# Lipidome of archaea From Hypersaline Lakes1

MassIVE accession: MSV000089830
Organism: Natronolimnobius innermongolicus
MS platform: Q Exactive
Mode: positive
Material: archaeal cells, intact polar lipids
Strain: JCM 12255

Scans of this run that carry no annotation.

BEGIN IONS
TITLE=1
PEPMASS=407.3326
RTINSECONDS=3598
105.0480 5
106.1083 6
325.9015 8
326.0286 8
361.3276 39
407.3329 100
END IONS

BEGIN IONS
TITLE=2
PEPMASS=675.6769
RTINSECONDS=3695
158.8961 6
212.2021 6
303.3040 10
321.3157 14
326.0417 7
338.3416 100
543.9399 7
583.6625 8
END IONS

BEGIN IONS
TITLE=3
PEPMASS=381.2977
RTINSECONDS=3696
104.0422 6
128.1226 5
131.9101 5
178.1758 5
182.2343 5
197.0678 7
249.2413 6
339.9796 12
381.2978 100
END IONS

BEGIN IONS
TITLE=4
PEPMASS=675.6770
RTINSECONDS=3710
83.0858 5
104.0913 5
110.9420 5
121.1014 5
121.1491 5
197.0652 6
253.9585 7
286.2832 5
303.3056 8
321.3142 19
338.3419 100
443.0703 6
END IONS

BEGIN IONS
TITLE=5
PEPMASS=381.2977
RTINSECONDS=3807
74.0944 5
96.0442 6
196.9467 5
273.0231 6
339.9731 8
348.3536 6
360.2883 6
381.2983 100
END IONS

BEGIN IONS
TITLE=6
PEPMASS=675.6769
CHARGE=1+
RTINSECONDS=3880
76.0349 7
83.0863 9
87.9987 6
98.8803 6
106.0585 7
156.0052 8
224.8699 6
230.1386 7
249.7158 8
321.3141 18
338.3415 100
399.7824 6
443.3169 9
605.9276 7
END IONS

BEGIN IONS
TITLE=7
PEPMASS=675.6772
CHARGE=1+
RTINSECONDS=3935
52.0493 4
97.1019 10
321.3137 13
338.3419 100
393.8266 6
623.0028 6
625.2580 7
END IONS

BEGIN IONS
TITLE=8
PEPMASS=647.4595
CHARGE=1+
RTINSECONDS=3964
117.9420 7
238.8630 9
310.3110 11
441.2940 9
647.4592 100
END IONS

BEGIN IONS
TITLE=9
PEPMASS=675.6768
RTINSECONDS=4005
97.1014 7
115.9493 5
197.0937 6
206.1621 5
303.3055 12
308.2534 5
321.3154 17
338.3413 100
403.0607 5
442.9232 6
502.0207 7
END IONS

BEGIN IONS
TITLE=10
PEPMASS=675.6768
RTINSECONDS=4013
303.3044 8
321.3160 15
338.3421 100
443.2081 6
443.4437 7
458.5600 6
636.2373 6
637.4153 9
END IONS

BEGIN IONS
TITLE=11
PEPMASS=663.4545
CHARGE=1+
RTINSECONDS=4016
439.2029 24
495.2658 100
495.3392 5
551.3297 75
607.3909 68
663.4532 67
END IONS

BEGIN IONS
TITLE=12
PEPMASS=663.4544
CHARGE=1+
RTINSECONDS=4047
439.2042 22
495.2657 100
551.3289 74
607.3911 70
663.4524 58
END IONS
